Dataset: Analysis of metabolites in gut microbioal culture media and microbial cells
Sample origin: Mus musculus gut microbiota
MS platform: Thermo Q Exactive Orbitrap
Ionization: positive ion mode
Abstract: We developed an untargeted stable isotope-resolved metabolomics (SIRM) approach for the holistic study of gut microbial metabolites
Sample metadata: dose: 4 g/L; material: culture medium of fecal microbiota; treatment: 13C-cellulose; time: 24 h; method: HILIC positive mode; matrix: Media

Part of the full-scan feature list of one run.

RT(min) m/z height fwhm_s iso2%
6.46 344.1809 2.9e6 21 -
6.46 240.1338 2.0e6 31 -
6.46 86.0606 1.5e6 9 -
6.46 335.1164 1.2e6 13 -
6.46 114.0915 6.6e5 31 -
6.46 148.0755 6.5e5 10 -
6.46 207.0972 6.2e5 14 -
6.46 248.0948 5.8e5 10 -
6.46 468.2805 5.3e5 13 -
6.46 332.1368 5.3e5 17 -
6.46 329.1264 5.3e5 13 -
6.46 187.0534 5.0e5 13 -
6.46 229.1544 4.9e5 13 -
6.49 213.1230 4.2e6 31 -
6.49 193.1697 1.9e6 27 -
6.49 144.1018 1.6e6 17 -
6.49 275.1229 1.4e6 24 -
6.49 146.1085 1.4e6 13 -
6.49 74.0243 1.3e6 7 -
6.49 300.1911 1.1e6 20 -
6.49 113.0349 1.1e6 10 -
6.49 234.0790 1.1e6 20 -
6.49 526.2607 1.0e6 23 -
6.49 118.1196 7.1e5 13 -
6.51 454.2649 2.3e6 16 -
6.51 104.0709 2.2e6 11 -
6.51 203.1023 1.3e6 20 -
6.51 118.9620 1.0e6 10 -
6.51 263.6341 6.7e5 9 -
6.51 559.2703 6.1e5 11 -
6.51 285.1438 4.9e5 17 -
6.54 165.0037 4.2e6 11 12
6.54 200.1026 9.6e5 17 -
6.54 268.0630 9.1e5 11 -
6.54 136.9725 9.0e5 9 -
6.54 222.1120 7.8e5 14 -
6.54 234.1079 7.2e5 14 -
6.54 248.1235 7.2e5 20 -
6.54 492.1935 5.2e5 9 -
6.54 487.1765 4.8e5 9 -
6.56 112.0508 5.3e6 13 -
6.56 244.1286 4.6e6 17 -
6.56 244.0923 3.2e6 16 -
6.56 249.1090 1.3e6 13 -
6.56 424.1303 7.6e5 7 -
6.56 174.1123 6.4e5 26 -
6.56 185.0918 6.3e5 46 -
6.56 367.1162 5.9e5 11 -
6.56 260.1314 5.8e5 20 -
6.56 246.0989 5.4e5 9 -
6.58 118.0803 4.0e6 21 -
6.58 145.0970 3.9e6 31 -
6.58 265.0901 1.1e6 16 -
6.58 375.2047 5.1e5 14 -
6.58 286.1390 5.1e5 29 -
6.61 121.0963 5.7e6 10 -
6.61 74.0243 3.1e6 7 -
6.61 273.1550 1.2e6 17 -
6.61 225.1228 1.1e6 17 -
6.61 286.1754 8.3e5 19 -
6.61 257.1061 7.6e5 7 -
6.61 205.1007 7.1e5 6 -
6.61 196.0909 5.8e5 9 -
6.61 360.1865 5.2e5 11 -
6.61 322.1752 5.2e5 19 -
6.63 259.1283 5.1e6 26 -
6.63 185.0554 4.5e6 14 -
6.63 277.1387 1.7e6 24 -
6.63 195.1125 1.2e6 19 -
6.63 274.0914 1.1e6 21 -
6.63 341.1813 1.1e6 29 -
6.63 301.1499 9.9e5 21 -
6.63 390.1970 9.5e5 10 -
6.63 263.1596 7.2e5 7 -
6.63 118.0703 6.0e5 9 -
6.63 472.2138 4.8e5 14 -
6.65 319.1603 1.3e6 11 -
6.65 214.0817 6.8e5 19 -
6.68 194.0843 2.2e6 11 -
6.70 184.1077 3.3e6 14 -
6.70 118.1206 3.3e6 11 -
6.70 200.1754 1.0e6 13 -
6.70 235.1183 7.7e5 7 -
6.70 130.0809 7.3e5 10 -
6.70 224.0637 5.9e5 9 -
6.73 118.0510 3.2e6 7 -
6.73 257.1601 2.9e6 16 -
6.73 175.0710 1.5e6 16 -
6.73 252.0948 1.1e6 11 -
6.73 231.1104 6.0e5 14 -
6.75 84.0813 4.0e6 9 -
6.75 395.1770 3.0e6 17 -
6.75 90.0554 2.2e6 14 -
6.75 250.1392 1.3e6 10 -
6.75 155.0426 5.2e5 10 -
6.77 118.0520 4.5e6 19 -
6.77 289.9636 2.2e6 17 -
6.77 240.1701 6.7e5 19 -
6.77 80.0501 6.5e5 20 -
6.77 217.1541 6.3e5 14 -
6.77 318.1651 6.1e5 23 -
6.80 397.1835 1.2e6 13 -
6.80 130.0498 9.9e5 14 -
6.82 291.0841 5.4e6 10 30
6.82 70.0659 3.8e6 7 -
6.82 182.0809 3.1e6 13 -
6.82 408.1627 2.5e6 10 -
6.82 198.1234 1.5e6 13 -
6.82 130.0820 1.4e6 10 -
6.82 288.1910 1.0e6 14 -
6.82 136.0755 8.8e5 9 -
6.82 295.1281 8.0e5 9 -
6.82 93.1211 7.7e5 13 -
6.84 372.1866 4.6e6 11 -
6.84 209.0553 2.8e6 11 -
6.84 172.1329 2.0e6 17 -
6.84 290.1977 1.4e6 10 -
6.84 343.1967 1.4e6 16 -
6.84 228.0320 9.5e5 7 -
6.84 184.0602 9.4e5 11 -
6.84 356.1999 8.9e5 14 -
6.84 341.1728 6.4e5 7 -
6.87 118.0933 2.9e6 16 -
6.87 254.0509 1.4e6 19 -
6.87 564.4239 1.1e6 16 -
6.87 131.0832 1.1e6 7 -
6.87 137.1033 8.9e5 9 -
6.87 124.0871 8.5e5 19 -
6.87 410.1576 7.4e5 9 -
6.89 118.1197 4.4e6 7 -
6.89 194.0806 4.2e6 10 19
6.89 73.0785 3.1e6 20 -
6.89 159.1126 2.5e6 30 -
6.89 96.0811 1.6e6 21 -
6.89 483.2550 1.4e6 21 -
6.89 168.0653 1.3e6 14 -
6.89 114.0552 1.1e6 16 -
6.89 186.1486 1.1e6 21 -
6.89 224.1277 9.5e5 11 -
6.92 284.1347 7.0e5 11 -
6.92 249.1263 7.0e5 7 -
6.92 126.0549 6.0e5 13 -
6.94 195.0761 4.4e6 16 -
6.94 286.1138 2.7e6 17 -
6.94 361.2434 6.5e5 9 -
6.94 201.1595 6.1e5 19 -
6.94 260.1056 5.7e5 4 -
6.96 146.1174 4.8e6 19 -
6.96 245.0763 1.4e6 14 -
6.96 179.1540 1.1e6 17 -
6.96 417.2445 9.4e5 13 -
6.96 441.2331 8.3e5 11 -
6.96 221.0916 5.5e5 21 -
6.96 518.4189 5.1e5 27 -
6.96 121.0941 5.0e5 26 -
6.96 205.1004 4.9e5 10 -
6.99 132.0654 4.1e6 17 -
6.99 72.0839 3.5e6 16 -
6.99 468.1281 9.2e5 11 -
6.99 231.0906 8.2e5 13 -
6.99 172.1077 6.8e5 11 -
6.99 356.2174 6.1e5 10 -
6.99 167.0894 5.7e5 13 -
7.01 148.0425 2.2e6 54 -
7.01 518.2452 6.5e5 17 -
7.01 176.1279 5.6e5 10 -
7.03 336.2273 1.0e6 16 -
7.03 240.1087 7.2e5 16 -
7.06 259.0742 3.5e6 30 -
7.06 86.0606 1.2e6 31 -
7.08 502.2495 1.2e6 24 -
7.08 485.3069 7.7e5 17 -
7.11 181.0969 8.4e5 19 -
7.11 119.0836 7.7e5 10 -
7.13 229.0927 2.2e6 14 -
7.13 205.1180 2.1e6 26 -
7.13 131.0814 8.0e5 17 -
7.13 272.0074 7.0e5 23 -
7.13 194.1174 6.4e5 20 -
7.15 212.0664 8.0e5 11 -
7.15 338.1194 7.2e5 23 -
7.18 127.1230 1.1e6 20 -
7.18 145.0607 1.0e6 29 -
7.18 298.1141 1.0e6 19 -
7.18 228.1340 8.0e5 19 -
7.18 253.0672 7.3e5 24 -
7.18 147.0513 5.0e5 16 -
7.18 275.0691 4.9e5 20 -
7.20 160.0966 4.8e6 9 -
7.20 315.6652 9.1e5 20 -
7.20 327.1576 8.2e5 13 -
7.20 298.1754 4.9e5 14 -
7.25 185.0555 5.5e6 13 -
7.25 378.1320 2.4e6 11 -
7.25 256.1652 5.6e5 29 -
7.27 188.0915 1.8e6 26 -
7.27 253.1290 1.2e6 23 -
7.27 182.0448 1.2e6 19 -
7.27 116.0751 1.2e6 17 -
7.27 296.0984 1.1e6 17 -
